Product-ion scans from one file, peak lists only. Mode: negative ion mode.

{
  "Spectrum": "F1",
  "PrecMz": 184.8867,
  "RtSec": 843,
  "ions": [[103.0409, 58], [122.9855, 29], [124.9811, 1000], [140.8971, 264], [140.9956, 235], [141.9951, 25], [148.9818, 61], [166.9922, 188], [184.8871, 66]]
}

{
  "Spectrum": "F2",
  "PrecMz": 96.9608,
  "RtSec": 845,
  "ions": [[78.9594, 533], [79.9577, 49], [96.9609, 1000]]
}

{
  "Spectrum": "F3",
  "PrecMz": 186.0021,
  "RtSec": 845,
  "ions": [[123.9846, 159], [124.9811, 696], [141.9950, 645], [142.8937, 118], [142.9915, 1000], [167.9918, 157], [186.0018, 157]]
}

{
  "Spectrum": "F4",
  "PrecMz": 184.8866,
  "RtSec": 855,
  "ions": [[87.0571, 29], [103.0410, 106], [124.9810, 1000], [140.8970, 320], [140.9953, 196], [156.1210, 31], [156.9054, 35], [166.9922, 66], [184.8869, 52]]
}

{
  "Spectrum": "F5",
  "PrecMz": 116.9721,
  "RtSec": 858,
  "ions": [[99.9266, 1000], [100.9262, 42]]
}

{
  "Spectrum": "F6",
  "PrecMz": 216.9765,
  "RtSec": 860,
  "ions": [[156.9552, 300], [174.9922, 1000], [198.9659, 164]]
}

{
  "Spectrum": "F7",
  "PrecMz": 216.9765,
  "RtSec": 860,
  "ions": [[156.9552, 300], [174.9922, 1000], [198.9659, 164]]
}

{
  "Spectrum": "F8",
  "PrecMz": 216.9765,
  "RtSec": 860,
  "ions": [[156.9552, 300], [174.9922, 1000], [198.9659, 164]]
}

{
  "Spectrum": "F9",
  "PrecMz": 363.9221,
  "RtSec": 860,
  "ions": [[128.8549, 47], [181.2147, 50], [243.8795, 546], [261.8900, 1000], [279.9009, 60], [288.2221, 47], [303.9016, 52], [322.9356, 47]]
}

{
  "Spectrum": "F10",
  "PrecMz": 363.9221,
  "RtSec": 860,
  "ions": [[128.8549, 47], [181.2147, 50], [243.8795, 546], [261.8900, 1000], [279.9009, 60], [288.2221, 47], [303.9016, 52], [322.9356, 47]]
}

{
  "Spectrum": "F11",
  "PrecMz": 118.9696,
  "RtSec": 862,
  "ions": [[79.4981, 805], [84.6366, 892], [90.2132, 938], [94.9154, 828], [101.9251, 1000], [116.8335, 801]]
}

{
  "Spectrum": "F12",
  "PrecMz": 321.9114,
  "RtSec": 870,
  "ions": [[79.2756, 94], [90.0053, 90], [95.1714, 95], [98.6834, 96], [115.4252, 79], [120.2398, 87], [124.3750, 95], [172.5269, 85], [173.2297, 88], [175.2721, 103], [222.4793, 100], [243.8804, 728], [257.4538, 94], [261.8903, 1000]]
}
